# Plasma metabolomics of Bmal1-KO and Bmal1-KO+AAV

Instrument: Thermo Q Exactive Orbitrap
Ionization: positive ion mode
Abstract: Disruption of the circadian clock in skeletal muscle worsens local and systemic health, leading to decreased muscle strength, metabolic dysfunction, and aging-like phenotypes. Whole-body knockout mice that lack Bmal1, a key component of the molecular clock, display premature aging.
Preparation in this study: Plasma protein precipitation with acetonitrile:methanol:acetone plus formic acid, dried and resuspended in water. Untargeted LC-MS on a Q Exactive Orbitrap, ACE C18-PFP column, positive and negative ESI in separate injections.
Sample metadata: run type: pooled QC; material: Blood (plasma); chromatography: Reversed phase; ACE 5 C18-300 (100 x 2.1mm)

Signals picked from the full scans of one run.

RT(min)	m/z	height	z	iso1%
16.12	315.252	1.0e6	1	21
16.13	89.507	4.4e5	-	-
16.24	89.507	4.1e5	-	-
16.40	830.566	5.4e5	-	-
16.43	89.507	3.9e5	-	-
16.44	434.228	4.1e6	1	28
16.69	391.283	5.6e5	-	-
16.81	228.195	1.7e6	1	14
16.81	226.179	1.2e6	1	15
16.84	338.340	8.3e6	1	24
16.88	247.166	4.2e5	-	-
16.89	810.597	2.3e6	1	49
16.89	761.581	1.2e6	-	-
16.89	804.549	4.7e5	1	54
16.92	787.600	9.9e5	1	47
16.92	83.061	1.2e7	1	5
16.92	131.533	8.6e5	-	-
16.92	101.071	8.3e5	-	-
16.94	109.522	4.9e5	-	-
16.98	808.581	1.3e6	-	-
16.98	756.552	1.2e6	-	-
17.00	111.020	3.7e6	-	-
17.00	112.018	1.5e6	-	-
17.01	140.081	1.0e7	1	7
17.01	113.071	7.7e6	-	-
17.01	163.097	2.5e6	1	9
17.01	149.082	1.1e6	-	-
17.01	122.071	4.5e5	-	-
17.02	98.071	1.4e6	-	-
17.02	96.056	5.9e5	1	3
17.02	95.061	4.3e5	1	4
17.03	161.082	7.1e5	-	-
17.03	100.063	1.6e7	1	5
17.03	179.092	8.7e6	1	8
17.03	112.051	4.1e6	1	4
17.03	72.069	2.7e6	1	4
17.03	139.074	2.7e6	-	-
17.03	138.066	7.9e5	-	-
17.03	112.063	6.8e5	-	-
17.03	120.056	6.4e5	-	-
17.03	167.092	5.5e5	-	-
17.03	137.082	4.6e5	-	-
17.03	124.086	1.9e8	1	6
17.03	85.040	8.4e6	1	3
17.03	99.055	8.0e6	-	-
17.03	125.084	1.9e6	1	7
17.03	197.103	1.8e6	-	-
17.03	136.086	1.2e6	1	5
17.03	115.050	7.5e5	-	-
17.04	81.045	4.5e6	-	-
17.04	84.056	3.0e6	1	3
17.04	202.108	1.0e6	-	-
17.04	126.066	9.4e5	-	-
17.04	125.071	9.3e5	-	-
17.04	107.060	4.6e5	1	7
17.04	137.094	7.3e5	-	-
17.05	82.053	1.8e7	1	5
17.05	98.048	4.4e5	-	-
17.06	123.079	8.5e7	-	-
